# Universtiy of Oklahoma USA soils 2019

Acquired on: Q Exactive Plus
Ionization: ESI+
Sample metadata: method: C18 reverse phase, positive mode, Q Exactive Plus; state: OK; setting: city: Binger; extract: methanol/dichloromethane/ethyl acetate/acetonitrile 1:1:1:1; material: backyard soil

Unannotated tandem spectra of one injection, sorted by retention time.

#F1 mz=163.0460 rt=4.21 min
peak_mz    rel. int.
---------------------
140.0297   999
163.0457   528
139.9820   415
116.9663   242
80.9455    122
138.0340   74
122.0192   70
84.9600    63
145.0647   42
117.0702   33
98.9559    30
105.0339   28
76.9285    24

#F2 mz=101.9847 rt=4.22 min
peak_mz    rel. int.
---------------------
56.9655    999
79.0184    545
88.0235    240
70.0131    141

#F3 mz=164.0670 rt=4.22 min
peak_mz    rel. int.
---------------------
100.0246   999
141.0246   338
118.0350   251
82.0142    179
123.0404   153
140.9821   78
140.0298   66
56.9655    52
117.9663   50
71.0426    31
164.0694   31
116.9663   28
84.9598    26
139.9819   24
141.0506   22
120.1018   21

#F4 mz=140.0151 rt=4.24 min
peak_mz    rel. int.
---------------------
74.0970    999
56.9655    229
114.0892   102
116.9723   60
116.9661   57
57.9355    21
80.9455    21

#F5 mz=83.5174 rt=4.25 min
peak_mz    rel. int.
---------------------
56.0502    999
73.0410    212
55.0550    190

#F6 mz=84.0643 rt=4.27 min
peak_mz    rel. int.
---------------------
56.0502    999

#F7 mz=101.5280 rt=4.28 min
peak_mz    rel. int.
---------------------
56.9655    999
79.0183    537
70.0131    190
88.0236    152

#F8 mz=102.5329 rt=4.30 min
peak_mz    rel. int.
---------------------
56.9655    999
79.0184    459
88.0235    191
70.0132    146

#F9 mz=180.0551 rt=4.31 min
peak_mz    rel. int.
---------------------
56.9655    999
97.9917    280
174.9849   201
116.0020   169
54.0346    41
139.0178   39
156.9740   26

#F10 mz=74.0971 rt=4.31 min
peak_mz    rel. int.
---------------------
74.0970    999
56.0502    126
57.0343    44
57.0705    11

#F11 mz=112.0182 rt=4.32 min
peak_mz    rel. int.
---------------------
77.0134    999
89.0023    772
98.0075    609
56.9655    481
68.0080    434
86.0184    317
61.0401    116
100.0288   85
88.0043    72
73.0431    71
108.8875   49

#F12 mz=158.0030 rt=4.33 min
peak_mz    rel. int.
---------------------
125.0025   999
97.0079    659
106.9921   593
78.9976    237
148.0183   112
130.0078   99
120.0237   62
56.9655    53
112.1121   33
112.0759   32
115.0469   27
158.0026   26
60.9873    22

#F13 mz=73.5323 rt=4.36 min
peak_mz    rel. int.
---------------------
56.0502    999
57.0342    563
56.0582    181
60.4615    71

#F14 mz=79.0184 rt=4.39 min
peak_mz    rel. int.
---------------------
79.0217    999
63.9984    570
61.0113    331
71.5631    84
71.5664    56
57.7802    48

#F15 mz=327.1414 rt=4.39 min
peak_mz    rel. int.
---------------------
327.1411   999
262.9282   448
280.9384   142
252.9433   99
84.9601    77
234.9334   74
285.9441   69
260.9327   31
298.9221   25
266.9208   19
166.0263   15
52.0659    14

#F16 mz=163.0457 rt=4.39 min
peak_mz    rel. int.
---------------------
140.0297   999
163.0457   569
139.9821   416
116.9663   217
80.9455    125
105.0339   96
138.0343   84
84.9601    81
122.0191   80
98.9561    38
76.9283    32
56.9656    25
145.0648   23

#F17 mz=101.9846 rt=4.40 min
peak_mz    rel. int.
---------------------
56.9655    999
79.0184    512
88.0235    200
70.0131    130

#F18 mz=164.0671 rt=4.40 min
peak_mz    rel. int.
---------------------
100.0246   999
141.0246   315
118.0349   251
82.0142    189
123.0404   167
140.9825   58
140.0298   57
164.0696   31
117.9661   30
118.0653   24
141.0508   23

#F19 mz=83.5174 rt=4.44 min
peak_mz    rel. int.
---------------------
56.0502    999
74.2142    167
73.4151    164
66.6345    153
67.0207    151

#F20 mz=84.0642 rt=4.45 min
peak_mz    rel. int.
---------------------
56.0502    999
67.0548    27
55.0548    24
57.0705    21

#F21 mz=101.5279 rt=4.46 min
peak_mz    rel. int.
---------------------
56.9654    999
79.0183    553
70.0131    194
88.0235    150

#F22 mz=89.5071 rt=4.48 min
peak_mz    rel. int.
---------------------
72.0813    999
61.0291    173
72.0450    96
70.0657    30

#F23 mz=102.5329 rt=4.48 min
peak_mz    rel. int.
---------------------
56.9655    999
79.0184    388
88.0235    186
70.0131    110

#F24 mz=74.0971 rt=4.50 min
peak_mz    rel. int.
---------------------
74.0970    999
56.0502    112
57.0342    46
57.0706    20

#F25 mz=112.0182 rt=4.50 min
peak_mz    rel. int.
---------------------
77.0133    999
89.0023    738
98.0074    453
56.9656    365
86.0186    333
68.0081    277
61.0403    248
100.0293   64
70.9424    55
84.0816    49
59.9172    40

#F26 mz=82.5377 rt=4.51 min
peak_mz    rel. int.
---------------------
71.1762    999
56.9655    765
55.0549    410
72.4913    370
58.6094    338
65.3297    316

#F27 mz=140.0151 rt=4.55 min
peak_mz    rel. int.
---------------------
74.0970    999
56.9655    354
114.0891   86
116.9722   81
116.9661   72
57.9355    25

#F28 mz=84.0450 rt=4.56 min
peak_mz    rel. int.
---------------------
84.0448    999
56.0502    220
67.0549    6
71.8778    6
55.0548    6

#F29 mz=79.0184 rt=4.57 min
peak_mz    rel. int.
---------------------
79.0218    999
63.9984    720
61.0113    118
71.5644    86
57.6767    64
51.6425    63
52.4336    61
66.4696    60
58.5823    59
60.3332    54

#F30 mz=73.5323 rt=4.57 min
peak_mz    rel. int.
---------------------
56.0502    999
57.0342    314
57.0705    63

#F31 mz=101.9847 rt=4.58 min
peak_mz    rel. int.
---------------------
56.9655    999
79.0184    511
88.0235    275
70.0131    143

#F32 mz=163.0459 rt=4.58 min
peak_mz    rel. int.
---------------------
140.0297   999
163.0456   511
139.9820   320
116.9663   157
80.9455    96
105.0339   92
84.9601    67
122.0191   63
138.0341   61
98.9560    28
56.9655    20

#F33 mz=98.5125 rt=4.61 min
peak_mz    rel. int.
---------------------
56.9655    999
70.0658    30

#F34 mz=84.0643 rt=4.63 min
peak_mz    rel. int.
---------------------
56.0502    999
57.0707    26
69.0579    24
67.0548    23
55.0547    21

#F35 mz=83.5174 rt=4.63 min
peak_mz    rel. int.
---------------------
56.0502    999
70.9523    415
75.5043    179
76.1444    159

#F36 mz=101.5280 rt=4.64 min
peak_mz    rel. int.
---------------------
56.9655    999
79.0183    540
70.0131    193
88.0235    161

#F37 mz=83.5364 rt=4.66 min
peak_mz    rel. int.
---------------------
56.0501    999
73.0428    163
51.3542    106

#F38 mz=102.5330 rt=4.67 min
peak_mz    rel. int.
---------------------
56.9655    999
79.0184    443
88.0235    250
70.0131    138

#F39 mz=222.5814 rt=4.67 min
peak_mz    rel. int.
---------------------
176.9805   999
199.9965   719
56.9655    204
202.0387   143
194.9913   126
188.0231   124
103.0070   107
181.9860   83
54.0346    73
158.9698   72
184.0280   65
163.0177   47
174.9852   47
121.0174   44
170.0123   43
84.9965    39
171.9918   34
182.0117   31
125.9863   28
97.9917    27
107.9757   24
200.0222   24
158.0125   23
181.0285   21
140.0020   21

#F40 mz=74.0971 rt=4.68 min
peak_mz    rel. int.
---------------------
74.0970    999
56.0502    105
57.0342    35
57.0706    15
